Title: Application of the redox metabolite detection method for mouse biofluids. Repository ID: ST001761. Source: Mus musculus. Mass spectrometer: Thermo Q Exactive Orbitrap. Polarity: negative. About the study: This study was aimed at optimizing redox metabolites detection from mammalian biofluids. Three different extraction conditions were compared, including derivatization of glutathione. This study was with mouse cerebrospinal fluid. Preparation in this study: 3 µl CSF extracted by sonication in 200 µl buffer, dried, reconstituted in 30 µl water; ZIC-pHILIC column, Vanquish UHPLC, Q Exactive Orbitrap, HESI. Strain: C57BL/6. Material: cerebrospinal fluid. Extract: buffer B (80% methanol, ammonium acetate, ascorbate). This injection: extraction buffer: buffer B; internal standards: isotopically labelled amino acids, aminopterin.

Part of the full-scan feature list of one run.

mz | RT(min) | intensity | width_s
394.967 | 0.11 | 3.9e5 | 3
135.945 | 0.21 | 1.9e5 | 53
394.966 | 0.33 | 4.4e5 | 3
116.929 | 0.33 | 4.2e5 | 8
91.022 | 0.41 | 8.3e5 | 33
89.025 | 0.43 | 2.6e5 | 6
394.966 | 0.46 | 4.1e5 | 3
135.971 | 0.48 | 9.6e5 | 35
116.929 | 0.48 | 3.9e5 | 17
94.981 | 0.51 | 2.4e6 | 27
143.108 | 0.56 | 6.2e5 | 112
89.025 | 0.58 | 2.8e5 | 12
76.970 | 0.58 | 2.3e5 | 24
100.986 | 0.61 | 2.0e5 | 17
115.077 | 0.66 | 3.3e5 | 12
135.030 | 0.71 | 2.6e5 | 41
135.030 | 0.81 | 2.7e5 | 15
115.077 | 0.83 | 3.5e5 | 6
91.022 | 0.86 | 8.4e5 | 8
89.025 | 1.01 | 2.7e5 | 9
394.966 | 1.01 | 2.1e5 | 3
121.030 | 1.06 | 3.0e5 | 33
76.970 | 1.09 | 2.5e5 | 50
94.981 | 1.14 | 2.4e6 | 8
394.966 | 1.21 | 2.0e5 | 4
94.981 | 1.29 | 2.4e6 | 6
89.025 | 1.31 | 2.7e5 | 6
100.986 | 1.34 | 2.3e5 | 45
121.030 | 1.36 | 3.0e5 | 17
94.981 | 1.39 | 2.5e6 | 6
115.077 | 1.39 | 3.3e5 | 45
100.986 | 1.46 | 1.8e5 | 6
129.020 | 1.46 | 1.7e5 | 6
91.022 | 1.49 | 8.5e5 | 12
135.030 | 1.49 | 2.4e5 | 30
121.030 | 1.51 | 2.9e5 | 29
135.971 | 1.54 | 1.0e6 | 75
100.986 | 1.54 | 2.2e5 | 21
89.025 | 1.59 | 2.6e5 | 15
94.981 | 1.61 | 2.5e6 | 14
394.966 | 1.66 | 6.9e5 | 3
91.022 | 1.76 | 8.5e5 | 14
394.966 | 1.79 | 4.0e6 | 3
257.982 | 1.79 | 7.3e5 | 6
306.986 | 1.79 | 2.8e5 | 5
298.944 | 1.84 | 3.4e6 | 8
374.247 | 1.89 | 8.3e5 | 12
94.981 | 1.92 | 2.4e6 | 6
394.967 | 1.94 | 5.0e5 | 3
375.250 | 1.94 | 2.1e5 | 10
374.074 | 1.97 | 2.0e5 | 8
185.155 | 2.04 | 2.0e5 | 14
115.077 | 2.07 | 3.3e5 | 12
394.966 | 2.09 | 1.6e6 | 3
257.982 | 2.09 | 2.1e5 | 3
94.981 | 2.12 | 2.7e6 | 33
157.124 | 2.12 | 1.0e6 | 170
171.139 | 2.14 | 5.0e6 | 11
165.041 | 2.14 | 9.7e5 | 12
243.015 | 2.14 | 1.9e5 | 9
143.108 | 2.17 | 9.7e5 | 119
213.982 | 2.17 | 3.0e5 | 9
285.025 | 2.17 | 1.7e5 | 8
315.036 | 2.19 | 2.5e5 | 17
242.176 | 2.24 | 4.7e5 | 7
347.062 | 2.27 | 6.8e5 | 10
129.092 | 2.29 | 4.2e5 | 11
259.046 | 2.29 | 2.1e5 | 9
156.007 | 2.29 | 2.0e5 | 9
215.020 | 2.34 | 2.0e6 | 9
228.015 | 2.34 | 9.4e5 | 8
228.051 | 2.37 | 3.6e5 | 8
216.051 | 2.39 | 2.8e5 | 9
212.020 | 2.39 | 2.3e5 | 11
214.036 | 2.39 | 2.2e5 | 9
121.030 | 2.42 | 2.9e5 | 35
100.986 | 2.42 | 2.1e5 | 24
115.076 | 2.44 | 1.4e6 | 6
303.036 | 2.44 | 9.1e5 | 6
201.041 | 2.44 | 8.7e5 | 8
89.025 | 2.44 | 3.3e5 | 72
241.035 | 2.44 | 3.1e5 | 5
99.009 | 2.44 | 2.5e5 | 17
187.025 | 2.44 | 1.8e5 | 9
274.057 | 2.44 | 1.8e5 | 5
240.051 | 2.47 | 8.6e5 | 5
306.985 | 2.49 | 1.7e5 | 3
394.965 | 2.49 | 2.2e6 | 3
273.025 | 2.49 | 3.3e5 | 8
257.982 | 2.49 | 2.7e5 | 3
298.943 | 2.49 | 1.7e5 | 3
94.981 | 2.54 | 2.3e6 | 8
394.965 | 2.59 | 2.2e6 | 3
121.030 | 2.59 | 2.9e5 | 21
185.009 | 2.67 | 3.3e6 | 14
275.041 | 2.69 | 2.1e6 | 12
394.965 | 2.69 | 2.3e5 | 3
246.034 | 2.69 | 1.9e5 | 12
245.030 | 2.74 | 1.7e6 | 14
101.024 | 2.74 | 1.1e6 | 12
256.046 | 2.74 | 6.4e5 | 14
91.022 | 2.77 | 1.1e6 | 26
115.077 | 2.77 | 3.8e5 | 74
394.965 | 2.81 | 4.9e5 | 3
305.052 | 2.82 | 4.3e5 | 12
214.036 | 2.82 | 1.8e5 | 17
125.036 | 2.84 | 1.1e6 | 11
129.020 | 2.87 | 2.4e5 | 84
157.006 | 2.89 | 1.9e5 | 12
98.001 | 2.92 | 3.4e5 | 15
157.007 | 2.97 | 4.3e5 | 9
121.030 | 2.97 | 4.2e5 | 9
101.061 | 2.97 | 2.8e5 | 51
114.020 | 2.97 | 1.8e5 | 21
157.014 | 3.02 | 5.9e7 | 15
94.981 | 3.02 | 2.7e6 | 32
129.019 | 3.02 | 4.0e5 | 9
105.019 | 3.04 | 9.6e5 | 12
135.971 | 3.04 | 8.8e5 | 9
121.030 | 3.04 | 5.0e5 | 84
273.025 | 3.04 | 3.6e5 | 18
130.931 | 3.04 | 2.5e5 | 9
243.015 | 3.04 | 2.3e5 | 17
100.986 | 3.04 | 2.3e5 | 128
114.936 | 3.07 | 2.4e5 | 11
111.009 | 3.10 | 5.9e5 | 8
76.970 | 3.10 | 2.6e5 | 98
117.019 | 3.10 | 1.8e5 | 98
174.041 | 3.12 | 1.1e6 | 17
135.971 | 3.12 | 8.3e5 | 11
129.020 | 3.12 | 4.8e5 | 14
130.931 | 3.12 | 2.1e5 | 8
157.018 | 3.15 | 1.2e6 | 5
157.009 | 3.15 | 7.6e5 | 5
158.010 | 3.15 | 4.2e5 | 15
205.036 | 3.15 | 2.8e5 | 38
215.020 | 3.20 | 2.2e6 | 15
152.983 | 3.20 | 8.0e5 | 14
111.009 | 3.25 | 9.7e5 | 12
394.966 | 3.25 | 7.1e5 | 3
187.025 | 3.27 | 8.6e6 | 17
261.025 | 3.27 | 2.5e5 | 17
105.019 | 3.30 | 3.0e5 | 17
76.970 | 3.30 | 2.7e5 | 17
394.966 | 3.35 | 1.2e6 | 3
259.046 | 3.40 | 5.2e5 | 30
203.020 | 3.40 | 3.4e5 | 27
188.020 | 3.42 | 4.5e5 | 18
183.067 | 3.42 | 4.1e5 | 15
212.020 | 3.45 | 3.3e5 | 17
135.971 | 3.47 | 8.1e5 | 14
87.045 | 3.47 | 2.5e5 | 50
124.988 | 3.50 | 3.6e5 | 6
89.025 | 3.55 | 9.1e5 | 12
135.030 | 3.55 | 8.7e5 | 15
117.019 | 3.57 | 7.6e5 | 18
161.009 | 3.57 | 4.7e5 | 18
99.009 | 3.57 | 2.6e5 | 26
71.014 | 3.57 | 1.7e5 | 18
124.988 | 3.62 | 6.8e5 | 8
185.001 | 3.62 | 1.8e5 | 11
185.018 | 3.65 | 2.1e5 | 20
185.016 | 3.65 | 1.7e5 | 20
185.009 | 3.67 | 3.3e7 | 20
152.983 | 3.67 | 7.9e5 | 18
393.008 | 3.67 | 2.6e5 | 12
94.981 | 3.75 | 2.9e6 | 44
91.022 | 3.75 | 8.5e5 | 11
220.046 | 3.77 | 1.7e5 | 8
127.004 | 3.80 | 3.9e5 | 17
111.056 | 3.80 | 2.0e5 | 15
394.966 | 3.82 | 7.7e5 | 23
273.025 | 3.82 | 4.8e5 | 15
257.982 | 3.85 | 4.0e5 | 21
75.009 | 3.87 | 2.7e6 | 8
115.040 | 3.87 | 1.7e5 | 72
135.971 | 3.90 | 8.8e5 | 23
115.076 | 3.90 | 3.6e5 | 9
331.031 | 3.92 | 1.1e6 | 15
175.025 | 3.92 | 4.4e5 | 33
75.009 | 3.98 | 4.9e6 | 6
156.030 | 3.98 | 3.2e5 | 24
103.040 | 4.00 | 2.0e5 | 21
75.009 | 4.03 | 6.2e6 | 9
75.009 | 4.08 | 6.0e6 | 12
103.004 | 4.08 | 2.6e6 | 20
72.993 | 4.08 | 2.6e5 | 6
72.993 | 4.13 | 4.3e5 | 5
94.981 | 4.15 | 2.9e6 | 23
394.966 | 4.15 | 6.8e5 | 3
89.024 | 4.18 | 1.1e6 | 11
117.019 | 4.23 | 6.2e5 | 8
72.993 | 4.23 | 5.2e5 | 8
394.966 | 4.25 | 9.2e5 | 3
89.024 | 4.28 | 1.3e6 | 6
135.030 | 4.28 | 2.8e5 | 42
133.014 | 4.28 | 2.7e5 | 17
117.019 | 4.30 | 7.0e5 | 14
218.104 | 4.30 | 4.9e5 | 21
115.076 | 4.30 | 3.5e5 | 32
71.014 | 4.30 | 1.7e5 | 23
91.022 | 4.35 | 8.5e5 | 27
394.966 | 4.35 | 3.6e5 | 3
147.030 | 4.35 | 3.1e5 | 42
221.030 | 4.35 | 2.7e5 | 19
190.036 | 4.35 | 2.6e5 | 21
215.020 | 4.45 | 1.7e5 | 20
394.966 | 4.48 | 8.6e5 | 3
121.030 | 4.53 | 2.6e5 | 8
94.981 | 4.58 | 3.0e6 | 14
394.966 | 4.58 | 2.4e5 | 3
173.009 | 4.60 | 7.2e5 | 23
215.068 | 4.60 | 2.6e5 | 20
245.030 | 4.60 | 1.7e5 | 23
186.041 | 4.73 | 1.8e6 | 20
213.041 | 4.73 | 2.0e5 | 26
202.036 | 4.75 | 2.9e5 | 24
115.076 | 4.78 | 3.5e5 | 11
121.030 | 4.78 | 3.0e5 | 20
115.004 | 4.78 | 2.9e5 | 14
91.022 | 4.80 | 8.8e5 | 15
394.965 | 4.83 | 2.6e5 | 3
111.020 | 4.86 | 3.2e5 | 12
95.980 | 4.86 | 1.9e5 | 152
115.004 | 4.88 | 2.5e5 | 18
94.981 | 4.91 | 3.2e6 | 9
164.072 | 4.91 | 2.8e5 | 18
103.040 | 4.91 | 2.2e5 | 56
89.024 | 4.93 | 3.5e6 | 6
174.099 | 4.93 | 1.1e6 | 20
111.020 | 4.93 | 3.7e5 | 12
394.965 | 4.96 | 1.8e5 | 3
90.028 | 4.98 | 3.8e5 | 6
121.030 | 5.01 | 2.8e5 | 11
94.981 | 5.03 | 3.2e6 | 20
91.022 | 5.03 | 8.5e5 | 9
124.004 | 5.03 | 4.1e5 | 9
76.970 | 5.03 | 3.0e5 | 97
93.035 | 5.06 | 1.7e5 | 149
89.024 | 5.08 | 3.0e7 | 8
394.966 | 5.13 | 2.9e5 | 3
89.021 | 5.13 | 1.8e5 | 14
115.076 | 5.16 | 3.7e5 | 17
89.022 | 5.16 | 2.3e5 | 6
200.020 | 5.21 | 5.1e6 | 26
394.966 | 5.21 | 2.5e6 | 3
156.030 | 5.21 | 1.8e6 | 26
124.004 | 5.21 | 5.6e5 | 20
257.982 | 5.21 | 3.4e5 | 3
89.024 | 5.23 | 3.7e7 | 9
143.108 | 5.23 | 6.5e5 | 81
76.970 | 5.23 | 3.0e5 | 32
129.019 | 5.23 | 2.7e5 | 18
128.035 | 5.23 | 2.6e5 | 32
186.046 | 5.28 | 8.3e5 | 24
91.022 | 5.28 | 8.0e5 | 18
284.998 | 5.28 | 2.6e5 | 20
221.012 | 5.28 | 2.0e5 | 22
187.042 | 5.31 | 4.0e6 | 23
394.966 | 5.31 | 3.7e6 | 4
257.982 | 5.31 | 5.5e5 | 3
89.022 | 5.31 | 2.3e5 | 6
90.028 | 5.33 | 1.2e6 | 9
89.025 | 5.38 | 3.2e7 | 8
115.077 | 5.38 | 3.4e5 | 35
394.966 | 5.43 | 1.7e6 | 5
257.982 | 5.43 | 2.3e5 | 4
89.025 | 5.48 | 1.6e7 | 8
146.966 | 5.56 | 1.9e5 | 20
137.105 | 5.61 | 7.2e5 | 32
130.087 | 5.61 | 2.1e5 | 21
394.965 | 5.68 | 2.5e6 | 3
89.024 | 5.76 | 2.1e6 | 6
394.965 | 5.79 | 2.7e6 | 3
257.981 | 5.79 | 2.4e5 | 3
327.036 | 5.79 | 1.9e5 | 12
306.985 | 5.79 | 1.7e5 | 3
89.024 | 5.84 | 1.8e6 | 50
121.030 | 5.84 | 2.9e5 | 9
128.035 | 5.86 | 7.8e5 | 9
115.076 | 5.86 | 3.6e5 | 6
127.004 | 5.89 | 2.7e5 | 6
139.999 | 5.89 | 2.4e5 | 14
100.986 | 5.89 | 2.2e5 | 91
394.966 | 5.91 | 8.0e5 | 4
270.081 | 5.91 | 2.2e5 | 17
124.988 | 5.91 | 2.1e5 | 6
142.999 | 5.91 | 1.7e5 | 15
76.970 | 5.94 | 2.5e5 | 23
269.078 | 5.96 | 1.8e6 | 17
394.965 | 5.98 | 8.9e5 | 3
137.105 | 5.99 | 7.2e5 | 14
124.988 | 6.04 | 4.6e5 | 11
394.965 | 6.06 | 6.9e6 | 3
257.981 | 6.06 | 6.2e5 | 3
306.985 | 6.06 | 4.7e5 | 3
127.004 | 6.06 | 1.0e6 | 11
111.009 | 6.09 | 3.9e5 | 14
121.030 | 6.09 | 3.0e5 | 15
394.966 | 6.16 | 4.0e6 | 3
127.004 | 6.16 | 1.3e6 | 8
257.982 | 6.16 | 4.1e5 | 3
306.985 | 6.16 | 2.5e5 | 3
187.016 | 6.16 | 2.0e5 | 18
91.022 | 6.19 | 8.8e5 | 118
111.009 | 6.19 | 5.2e5 | 6
129.019 | 6.19 | 4.0e5 | 41
76.970 | 6.19 | 2.8e5 | 71
124.991 | 6.21 | 5.8e6 | 12
94.981 | 6.21 | 3.1e6 | 38
186.017 | 6.21 | 4.2e5 | 21
159.030 | 6.21 | 3.1e5 | 20
187.025 | 6.24 | 3.2e7 | 20
154.999 | 6.24 | 5.1e6 | 20
169.014 | 6.24 | 2.4e6 | 21
397.039 | 6.24 | 3.3e5 | 16
379.052 | 6.24 | 2.1e5 | 25
394.965 | 6.26 | 4.0e6 | 3
375.057 | 6.26 | 4.7e5 | 15
148.986 | 6.29 | 3.4e5 | 23
335.006 | 6.29 | 2.1e5 | 16
187.034 | 6.31 | 1.7e5 | 12
115.076 | 6.34 | 3.8e5 | 39
187.017 | 6.34 | 1.7e5 | 11
143.108 | 6.36 | 6.6e5 | 238
394.965 | 6.41 | 5.9e5 | 3
75.009 | 6.46 | 8.2e5 | 8
394.965 | 6.51 | 1.1e7 | 2
257.981 | 6.51 | 1.4e6 | 2
306.985 | 6.51 | 8.4e5 | 2
153.997 | 6.51 | 7.8e5 | 6
169.992 | 6.51 | 2.1e5 | 6
259.984 | 6.51 | 1.9e5 | 2
129.019 | 6.54 | 5.1e5 | 14
135.971 | 6.57 | 1.4e6 | 71
185.009 | 6.57 | 7.4e5 | 6
145.014 | 6.57 | 1.8e5 | 112
129.019 | 6.64 | 5.4e5 | 6
75.009 | 6.67 | 1.3e6 | 15
163.061 | 6.67 | 8.9e5 | 20
191.020 | 6.69 | 4.4e5 | 29
243.062 | 6.71 | 4.0e5 | 20
394.966 | 6.72 | 6.4e5 | 5
151.026 | 6.82 | 1.7e5 | 21
394.965 | 6.84 | 2.5e6 | 3
306.985 | 6.84 | 1.7e5 | 3
166.054 | 6.92 | 2.4e5 | 256
185.009 | 6.92 | 2.3e5 | 8
394.965 | 6.94 | 6.6e6 | 3
257.981 | 6.94 | 4.9e5 | 3
306.985 | 6.94 | 4.5e5 | 3
135.971 | 6.94 | 1.3e6 | 36
228.932 | 6.94 | 1.8e5 | 54
89.024 | 6.97 | 6.8e5 | 9
105.019 | 7.02 | 9.0e5 | 5
394.965 | 7.04 | 6.9e6 | 3
306.985 | 7.04 | 4.7e5 | 3
257.981 | 7.04 | 4.5e5 | 3
172.958 | 7.04 | 3.0e5 | 74
105.019 | 7.07 | 4.6e6 | 5
122.086 | 7.09 | 3.2e5 | 18
89.024 | 7.12 | 6.8e5 | 9
394.966 | 7.17 | 5.8e6 | 3
257.982 | 7.17 | 5.4e5 | 3
306.986 | 7.17 | 4.3e5 | 3
100.986 | 7.17 | 2.7e5 | 56
185.009 | 7.17 | 1.9e5 | 8
217.035 | 7.17 | 1.7e5 | 21
115.076 | 7.24 | 3.6e5 | 29
121.030 | 7.24 | 3.2e5 | 54
105.019 | 7.27 | 1.6e7 | 11
394.966 | 7.29 | 9.3e5 | 4
208.993 | 7.29 | 4.1e5 | 21
219.032 | 7.32 | 7.0e6 | 18
218.036 | 7.32 | 1.7e6 | 17
106.023 | 7.32 | 6.2e5 | 17
253.002 | 7.32 | 3.4e5 | 14
100.986 | 7.32 | 2.4e5 | 35
304.981 | 7.32 | 1.8e5 | 21
94.981 | 7.37 | 2.9e6 | 41
120.070 | 7.42 | 2.3e5 | 17
89.024 | 7.45 | 5.5e5 | 8
330.047 | 7.45 | 3.4e5 | 31
394.966 | 7.47 | 1.1e6 | 5
190.094 | 7.52 | 4.9e5 | 18
88.004 | 7.52 | 3.3e5 | 9
78.919 | 7.52 | 1.9e5 | 8
151.061 | 7.52 | 1.8e5 | 20
130.015 | 7.55 | 2.2e5 | 29
115.076 | 7.57 | 3.2e5 | 14
270.946 | 7.57 | 1.7e5 | 17
394.966 | 7.60 | 1.0e6 | 3
80.917 | 7.60 | 3.4e5 | 11
78.919 | 7.60 | 3.3e5 | 8
190.036 | 7.60 | 2.4e5 | 30
272.944 | 7.60 | 1.9e5 | 16
88.004 | 7.67 | 4.8e5 | 12
115.076 | 7.67 | 3.6e5 | 50
145.014 | 7.72 | 6.2e5 | 12
208.935 | 7.72 | 1.7e5 | 12
